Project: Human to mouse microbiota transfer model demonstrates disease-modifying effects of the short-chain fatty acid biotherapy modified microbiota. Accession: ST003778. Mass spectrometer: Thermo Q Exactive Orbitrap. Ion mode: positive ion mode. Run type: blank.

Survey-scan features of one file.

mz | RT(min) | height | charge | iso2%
142.9389 | 18.76 | 1.1e6 | - | -
218.9752 | 18.79 | 5.3e5 | - | -
262.8885 | 18.80 | 5.3e5 | - | -
164.9210 | 18.88 | 7.0e5 | - | -
223.9455 | 18.90 | 2.8e5 | - | -
240.1099 | 19.08 | 4.5e5 | - | -
204.9137 | 19.09 | 3.1e5 | - | -
97.9915 | 19.11 | 2.9e6 | - | -
413.2886 | 19.26 | 2.7e5 | - | -
97.9915 | 19.34 | 2.7e6 | - | -
340.2599 | 19.40 | 4.8e7 | - | -
140.0935 | 19.40 | 6.8e5 | - | -
331.2546 | 19.47 | 7.2e5 | - | -
340.3033 | 19.47 | 3.2e5 | - | -
97.9915 | 19.48 | 2.7e6 | - | -
340.7615 | 19.53 | 2.0e7 | 2 | -
395.2161 | 19.55 | 2.9e5 | - | -
349.7673 | 19.55 | 2.8e5 | - | -
341.7645 | 19.63 | 8.5e5 | - | -
300.2050 | 19.64 | 4.3e5 | - | -
202.9224 | 19.69 | 6.6e5 | - | -
120.9725 | 19.69 | 4.2e5 | - | -
162.9296 | 19.80 | 8.2e5 | - | -
268.8938 | 19.80 | 4.1e5 | - | -
97.9915 | 19.88 | 3.2e6 | - | -
340.2265 | 19.90 | 3.0e5 | - | -
271.0930 | 19.95 | 1.5e6 | - | -
147.1688 | 19.96 | 5.2e5 | - | -
96.9575 | 20.06 | 5.2e5 | - | -
181.1089 | 20.09 | 2.9e5 | - | -
351.7523 | 20.35 | 6.1e5 | - | -
186.9447 | 20.35 | 5.8e5 | - | -
151.6261 | 20.40 | 6.9e5 | - | -
296.1975 | 20.40 | 4.3e5 | 1 | -
96.9575 | 20.43 | 5.6e5 | - | -
89.0711 | 20.45 | 7.0e5 | - | -
290.2083 | 20.46 | 3.3e5 | - | -
97.9915 | 20.49 | 3.6e6 | - | -
157.1090 | 20.49 | 4.2e5 | - | -
260.9126 | 20.51 | 2.7e5 | - | -
318.2029 | 20.56 | 5.8e5 | - | -
100.0758 | 20.61 | 5.3e5 | - | -
102.0341 | 20.61 | 2.8e5 | - | -
174.1607 | 20.67 | 3.1e5 | - | -
301.2603 | 20.80 | 8.4e5 | - | -
89.0711 | 20.90 | 8.0e5 | - | -
166.0902 | 21.03 | 8.5e5 | - | -
137.9843 | 21.03 | 4.7e5 | - | -
151.1340 | 21.03 | 3.5e5 | 2 | -
122.0066 | 21.09 | 6.5e5 | - | -
89.0711 | 21.19 | 7.1e5 | - | -
182.0243 | 21.33 | 3.2e5 | - | -
182.1029 | 21.40 | 2.9e5 | - | -
272.1974 | 21.51 | 6.6e5 | - | -
144.1261 | 21.51 | 6.1e5 | - | -
123.0406 | 21.56 | 6.7e6 | - | -
97.9915 | 21.56 | 4.2e6 | - | -
139.0182 | 21.56 | 3.7e6 | - | -
287.2447 | 21.56 | 2.4e6 | 1 | -
141.0512 | 21.56 | 1.4e6 | - | -
164.0673 | 21.56 | 1.3e6 | - | -
125.0382 | 21.56 | 1.0e6 | - | -
180.0873 | 21.56 | 7.5e5 | - | -
220.9201 | 21.56 | 3.3e5 | - | -
319.1629 | 21.59 | 3.3e5 | - | -
124.0411 | 21.62 | 7.9e5 | - | -
197.0092 | 21.62 | 3.6e5 | - | -
100.0245 | 21.62 | 3.4e5 | - | -
155.9823 | 21.64 | 4.1e5 | - | -
157.0289 | 21.67 | 2.8e5 | - | -
319.1486 | 21.96 | 3.0e5 | 1 | -
100.0759 | 22.43 | 4.2e5 | - | -
102.0340 | 23.02 | 3.5e5 | - | -
212.1292 | 23.74 | 3.5e5 | - | -
212.0790 | 23.93 | 4.2e5 | - | -
212.1122 | 24.08 | 3.3e5 | - | -
212.1345 | 24.11 | 3.0e5 | - | -
212.0791 | 24.20 | 3.6e5 | - | -
212.1288 | 24.31 | 3.0e5 | - | -
100.0759 | 24.37 | 4.4e5 | - | -
102.0340 | 24.37 | 3.1e5 | - | -
212.0617 | 24.39 | 4.9e5 | - | -
100.0758 | 24.68 | 4.2e5 | - | -
212.1293 | 24.68 | 3.6e5 | - | -
212.0563 | 24.75 | 3.6e5 | - | -
212.0562 | 24.96 | 3.3e5 | - | -
212.1345 | 24.99 | 4.0e5 | - | -
212.1231 | 25.32 | 2.8e5 | - | -
212.0562 | 25.45 | 5.7e5 | - | -
212.1352 | 25.51 | 4.4e5 | - | -
212.0873 | 25.53 | 1.1e6 | - | -
212.1295 | 25.66 | 5.9e5 | - | -
212.0680 | 25.66 | 4.1e5 | - | -
241.1551 | 25.67 | 3.2e5 | 1 | -
166.0461 | 25.77 | 4.0e5 | - | -
212.1123 | 25.77 | 3.7e5 | - | -
212.0619 | 25.84 | 4.6e5 | - | -
212.1351 | 25.84 | 3.8e5 | - | -
212.0617 | 26.19 | 5.0e5 | - | -
97.9915 | 26.24 | 4.4e6 | - | -
